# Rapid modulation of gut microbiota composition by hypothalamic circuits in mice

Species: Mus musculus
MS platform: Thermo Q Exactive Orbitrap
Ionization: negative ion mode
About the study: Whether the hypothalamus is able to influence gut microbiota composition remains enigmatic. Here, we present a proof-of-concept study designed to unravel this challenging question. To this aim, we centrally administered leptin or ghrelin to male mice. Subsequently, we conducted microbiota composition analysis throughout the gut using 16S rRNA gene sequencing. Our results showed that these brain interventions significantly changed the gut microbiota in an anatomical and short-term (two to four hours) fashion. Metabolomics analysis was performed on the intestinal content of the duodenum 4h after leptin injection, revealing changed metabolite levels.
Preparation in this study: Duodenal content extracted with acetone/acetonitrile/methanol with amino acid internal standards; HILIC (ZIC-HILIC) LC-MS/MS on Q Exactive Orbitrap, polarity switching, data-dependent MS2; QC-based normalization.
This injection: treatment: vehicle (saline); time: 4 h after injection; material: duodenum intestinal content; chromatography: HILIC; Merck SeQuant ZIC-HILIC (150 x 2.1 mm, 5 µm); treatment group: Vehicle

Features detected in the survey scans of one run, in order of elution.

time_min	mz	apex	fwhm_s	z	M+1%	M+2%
7.98	190.9293	3.6e5	20	-	-	-
7.98	289.6168	3.3e5	10	-	-	-
7.98	140.9873	2.6e5	26	-	-	-
7.98	281.0876	2.3e5	10	-	-	-
7.98	269.0876	2.1e5	13	-	-	-
7.98	130.9312	1.6e5	69	-	-	-
7.98	145.0518	1.1e5	76	-	-	-
7.98	187.9425	1.1e5	23	-	-	-
7.98	127.0162	1.0e5	49	-	-	-
7.98	138.0209	8.0e4	39	-	-	-
7.98	125.0368	6.1e4	66	-	-	-
7.98	114.9910	4.6e4	16	-	-	-
7.98	182.9228	4.3e4	13	-	-	-
7.98	157.0154	3.9e4	13	-	-	-
7.98	162.0501	3.4e4	30	-	-	-
7.98	124.0416	3.3e4	23	-	-	-
8.03	155.0110	9.0e5	13	-	-	-
8.03	443.2875	2.7e5	13	-	-	-
8.03	317.0514	1.4e5	10	-	-	-
8.03	92.0351	3.5e4	20	-	-	-
8.09	854.5951	8.5e5	13	1	60	18
8.09	82.9613	3.6e5	13	-	-	-
8.09	431.2317	1.1e5	16	-	-	-
8.09	471.2823	9.6e4	20	-	-	-
8.09	229.0174	7.2e4	13	-	-	-
8.09	277.2173	2.7e4	13	-	-	-
8.14	150.0241	4.4e5	13	-	-	-
8.14	411.2614	4.4e5	13	-	-	-
8.14	334.1773	3.1e5	13	-	-	-
8.14	91.9908	1.6e5	13	-	-	-
8.20	385.2456	5.3e5	13	1	18	-
8.20	256.0937	3.7e5	13	-	-	-
8.20	387.2040	2.3e5	23	-	-	-
8.20	91.0280	2.2e5	49	-	-	-
8.20	581.3673	1.7e5	10	-	-	-
8.20	348.1929	1.6e5	23	-	-	-
8.20	800.5467	1.5e5	10	-	-	-
8.20	429.2177	9.6e4	23	-	-	-
8.20	336.1695	8.0e4	10	-	-	-
8.20	125.0257	5.2e4	45	-	-	-
8.25	161.0466	6.2e5	30	-	-	-
8.25	113.0257	4.0e5	43	-	-	-
8.25	143.0361	3.9e5	20	-	-	-
8.25	71.0139	3.2e5	26	-	-	-
8.25	101.0254	3.0e5	36	-	-	-
8.25	346.1986	1.4e5	16	-	-	-
8.25	470.2984	1.0e5	20	-	-	-
8.25	392.2191	8.5e4	17	-	-	-
8.25	514.3239	7.3e4	26	-	-	-
8.25	462.2467	5.3e4	10	-	-	-
8.25	78.9862	3.9e4	17	-	-	-
8.25	433.1142	3.6e4	13	-	-	-
8.31	174.0998	8.8e5	10	-	-	-
8.31	526.3232	4.8e5	13	-	-	-
8.31	441.2716	2.4e5	20	-	-	-
8.31	378.2034	1.7e5	10	-	-	-
8.31	406.1981	1.2e5	13	-	-	-
8.31	540.3388	1.2e5	19	-	-	-
8.36	213.1250	7.0e5	10	-	-	-
8.36	293.1505	4.4e5	16	-	-	-
8.36	372.2139	4.1e5	13	-	-	-
8.36	332.1649	3.2e5	13	1	15	-
8.36	313.1766	1.1e5	13	-	-	-
8.42	248.1141	5.3e5	16	-	-	-
8.42	427.2562	4.9e5	19	1	19	-
8.42	144.1041	4.0e5	16	-	-	-
8.42	188.0936	3.8e5	19	-	-	-
8.42	571.3463	3.1e5	16	-	-	-
8.42	676.3399	1.7e5	13	-	-	-
8.42	528.2820	1.4e5	22	1	43	-
8.42	429.1249	9.0e4	16	-	-	-
8.47	184.0754	5.2e5	16	-	-	-
8.47	132.9930	4.3e5	48	-	-	-
8.47	180.0167	2.7e5	13	-	-	-
8.47	190.9293	2.1e5	29	-	-	-
8.47	455.2497	1.6e5	32	-	-	-
8.47	273.0200	1.5e5	13	-	-	-
8.47	186.0724	1.4e5	22	-	-	-
8.47	592.2256	1.4e5	19	-	-	-
8.47	140.0114	1.1e5	9	-	-	-
8.47	302.1722	6.5e4	16	-	-	-
8.47	324.1929	6.1e4	13	-	-	-
8.47	833.6050	4.7e4	19	-	-	-
8.52	173.0100	7.7e5	16	-	-	-
8.52	266.0878	7.6e5	13	1	11	20
8.52	209.0673	5.2e5	19	-	-	-
8.52	137.1057	4.5e5	9	-	-	-
8.52	220.0831	3.2e5	9	-	-	-
8.52	238.1298	2.9e5	16	-	-	-
8.52	601.2980	2.9e5	9	-	-	-
8.52	91.0272	2.7e5	22	-	-	-
8.52	211.0940	2.3e5	13	-	-	-
8.52	255.0722	1.5e5	9	-	-	-
8.52	334.1620	1.2e5	9	-	-	-
8.52	160.0448	1.1e5	84	-	-	-
8.52	90.9968	8.3e4	48	-	-	-
8.52	497.0746	6.8e4	13	-	-	-
8.52	433.2330	5.8e4	19	-	-	-
8.52	128.9609	4.8e4	32	-	-	-
8.52	189.0414	4.6e4	45	-	-	-
8.57	334.1772	8.0e5	9	-	-	-
8.57	383.2298	7.0e5	13	1	19	-
8.57	140.9873	6.8e5	19	-	-	-
8.57	237.0255	6.7e5	13	-	-	-
8.57	429.2351	6.5e5	13	-	-	-
8.57	415.2194	5.9e5	13	-	-	-
8.57	119.0362	5.5e5	16	-	-	-
8.57	454.2666	5.4e5	10	-	-	-
8.57	99.0096	5.4e5	13	-	-	-
8.57	129.0206	4.5e5	39	-	-	-
8.57	486.2928	4.5e5	13	-	-	-
8.57	456.2825	4.2e5	16	-	-	-
8.57	405.2143	4.0e5	13	-	-	-
8.57	344.1828	3.6e5	13	-	-	-
8.57	442.2670	2.6e5	16	-	-	-
8.57	358.1778	2.6e5	13	-	-	-
8.57	461.2402	2.5e5	13	-	-	-
8.57	527.3183	2.4e5	13	-	-	-
8.57	211.0288	2.4e5	13	-	-	-
8.57	362.1749	2.2e5	19	-	-	-
8.57	111.0101	2.2e5	13	-	-	-
8.57	112.0529	2.2e5	29	-	-	-
8.57	500.3088	1.8e5	13	-	-	-
8.57	475.2198	1.7e5	13	-	-	-
8.57	358.2172	1.6e5	36	-	-	-
8.57	403.2020	1.5e5	13	-	-	-
8.57	276.0173	1.4e5	13	-	-	-
8.57	285.0825	1.3e5	16	-	-	-
8.57	557.3299	1.2e5	13	-	-	-
8.57	172.9587	9.5e4	19	-	-	-
8.57	457.2662	7.3e4	13	-	-	-
8.57	217.1198	6.4e4	22	-	-	-
8.57	122.0261	4.5e4	52	-	-	-
8.63	254.0153	9.3e5	10	-	-	-
8.63	322.1539	7.3e5	13	1	14	28
8.63	242.0520	6.3e5	13	-	-	-
8.63	283.0782	6.0e5	10	-	-	-
8.63	68.9958	5.7e5	52	-	-	-
8.63	482.2980	2.8e5	13	-	-	-
8.63	400.1645	2.4e5	16	-	-	-
8.63	415.2021	2.4e5	13	-	-	-
8.63	135.9722	2.2e5	33	-	-	-
8.63	544.2975	2.1e5	16	-	-	-
8.63	166.9947	2.0e5	52	-	-	-
8.63	197.0132	1.4e5	19	-	-	-
8.63	187.9426	1.1e5	29	-	-	-
8.63	162.9834	5.6e4	26	-	-	-
8.63	528.3025	5.2e4	32	-	-	-
8.63	138.0321	4.5e4	35	-	-	-
8.63	73.9708	4.1e4	29	-	-	-
8.63	165.0315	4.0e4	26	-	-	-
8.63	118.9053	3.8e4	16	-	-	-
8.63	114.0208	3.7e4	19	-	-	-
8.63	153.0315	3.2e4	19	-	-	-
8.68	296.6169	2.8e5	13	-	-	-
8.68	391.1988	2.5e5	10	1	14	-
8.68	502.2662	2.4e5	16	-	-	-
8.68	230.0256	2.3e5	13	-	-	-
8.68	66.0097	1.3e5	128	-	-	-
8.68	80.9655	1.3e5	13	-	-	-
8.68	447.2259	8.4e4	19	-	-	-
8.68	96.9611	4.6e4	32	-	-	-
8.73	516.2666	8.0e5	13	-	-	-
8.73	294.6013	6.3e5	13	2	35	-
8.73	82.9723	6.3e5	16	-	-	-
8.73	578.2463	3.6e5	13	-	-	-
8.73	496.2730	3.3e5	13	-	-	-
8.73	451.2331	2.9e5	13	-	-	-
8.73	239.0984	2.9e5	16	-	-	-
8.73	91.0283	2.4e5	22	-	-	-
8.73	354.1261	2.3e5	13	-	-	-
8.73	378.1672	1.9e5	19	-	-	-
8.73	481.2434	1.7e5	16	-	-	-
8.73	117.0570	6.7e4	32	-	-	-
8.73	229.9374	4.2e4	26	-	-	-
8.79	440.2514	6.5e5	10	-	-	-
8.79	443.2508	6.4e5	10	-	-	-
8.79	343.1990	5.0e5	10	-	-	-
8.79	413.2404	4.8e5	13	-	-	-
8.79	233.0968	3.8e5	16	-	-	-
8.79	135.0327	2.9e5	42	-	-	-
8.79	124.0164	2.8e5	13	-	-	-
8.79	182.9812	1.5e5	52	-	-	-
8.79	284.1614	1.4e5	45	-	-	-
8.79	522.2695	9.7e4	13	-	-	-
8.79	113.0006	6.6e4	22	-	-	-
8.79	140.0365	4.2e4	36	-	-	-
8.84	358.1987	8.4e5	20	1	20	-
8.84	145.0154	7.8e5	33	-	-	-
8.84	271.0852	6.0e5	20	-	-	-
8.84	429.2358	5.7e5	16	1	21	-
8.84	211.0021	4.3e5	33	-	-	-
8.84	498.2918	2.7e5	32	1	31	-
8.84	192.0345	2.0e5	23	-	-	-
8.84	394.1755	1.8e5	16	-	-	-
8.84	390.1704	1.7e5	16	-	-	-
8.84	320.1381	1.0e5	36	-	-	-
8.84	91.0134	8.6e4	42	-	-	-
8.84	334.1537	7.1e4	19	-	-	-
8.84	463.2328	7.0e4	16	-	-	-
